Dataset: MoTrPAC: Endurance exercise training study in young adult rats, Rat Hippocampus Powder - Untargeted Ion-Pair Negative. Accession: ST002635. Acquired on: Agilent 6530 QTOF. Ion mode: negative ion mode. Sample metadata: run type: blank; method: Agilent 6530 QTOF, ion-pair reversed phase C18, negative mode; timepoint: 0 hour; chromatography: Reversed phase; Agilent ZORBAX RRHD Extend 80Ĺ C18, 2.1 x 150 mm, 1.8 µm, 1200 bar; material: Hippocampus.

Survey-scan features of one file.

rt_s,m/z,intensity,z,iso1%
859,1065.010,2.1e3,-,-
859,1090.020,2.1e3,-,-
860,1194.025,2.1e3,-,-
860,1060.013,2.1e3,-,-
861,467.272,4.0e3,-,-
861,529.334,3.2e3,-,-
861,1102.017,2.3e3,-,-
861,1106.021,2.2e3,-,-
862,572.296,3.9e3,-,-
862,231.935,2.2e3,-,-
862,1180.006,2.2e3,-,-
862,1184.027,2.1e3,-,-
864,297.145,3.6e4,1,18
864,983.969,4.0e3,-,-
864,981.999,2.1e3,-,-
865,382.119,7.4e3,1,22
865,637.043,7.0e3,-,-
865,562.341,5.7e3,1,27
865,891.970,4.0e3,-,-
865,484.263,3.9e3,-,-
865,1061.917,3.6e3,-,-
865,1062.010,2.4e3,-,-
866,552.070,5.9e3,-,-
866,496.296,2.8e3,-,-
866,1146.900,2.6e3,-,-
866,573.295,2.3e3,-,-
868,503.366,3.4e3,-,-
869,146.962,9.7e3,-,-
870,996.720,5.2e3,-,-
870,494.288,2.4e3,-,-
870,468.276,2.3e3,-,-
870,1166.016,2.1e3,1,55
871,808.578,6.8e3,-,-
871,1166.673,5.0e3,-,-
871,1081.695,4.4e3,-,-
871,656.818,3.4e3,-,-
871,544.270,2.8e3,-,-
871,205.157,2.2e3,-,-
872,326.187,1.1e4,-,-
872,389.301,4.3e3,-,-
872,231.939,2.5e3,-,-
875,572.314,4.0e3,-,-
876,906.012,6.4e3,-,-
876,1075.971,5.0e3,-,-
876,489.366,2.6e3,-,-
876,482.127,2.6e3,1,43
877,130.943,3.6e3,-,-
877,992.004,2.1e3,-,-
878,311.169,1.1e5,1,20
878,575.374,2.8e4,1,36
878,301.166,9.8e3,1,32
878,361.188,9.7e3,1,25
878,1160.946,4.5e3,-,-
878,985.237,4.4e3,1,45
878,544.281,3.1e3,-,-
878,1070.213,2.9e3,1,50
879,396.147,2.3e4,1,20
879,481.124,1.2e4,-,-
879,651.079,1.0e4,1,31
879,566.101,9.8e3,1,26
879,736.056,8.6e3,-,-
879,821.034,7.3e3,1,25
879,393.172,5.7e3,1,37
879,623.345,4.6e3,1,45
879,900.258,4.4e3,1,47
879,327.196,2.9e3,-,-
879,1155.190,2.5e3,-,-
880,421.227,6.2e3,1,24
880,815.282,5.2e3,1,53
880,645.327,4.9e3,1,62
880,730.303,4.8e3,1,45
880,734.412,3.5e3,1,47
880,475.175,2.6e3,-,-
881,990.990,5.9e3,-,-
887,557.429,3.9e3,-,-
887,494.331,3.6e3,-,-
889,651.377,2.9e3,1,49
890,325.185,9.7e4,-,-
890,589.390,2.3e4,1,32
890,407.188,6.6e3,-,-
890,293.180,4.4e3,-,-
890,673.358,3.7e3,-,-
890,928.290,2.9e3,-,-
890,496.143,2.7e3,-,-
890,1098.244,2.2e3,1,47
890,570.331,2.2e3,-,-
891,410.162,1.7e4,1,24
891,665.095,9.4e3,-,-
891,835.050,7.5e3,-,-
892,327.190,6.5e3,-,-
892,1089.986,4.4e3,-,-
892,493.339,2.4e3,-,-
893,580.117,9.9e3,1,26
893,750.073,7.9e3,1,24
894,495.140,1.1e4,-,-
894,920.028,6.0e3,1,32
894,1005.006,5.3e3,-,-
894,843.313,4.2e3,1,43
894,1174.962,3.6e3,-,-
894,758.336,2.9e3,1,46
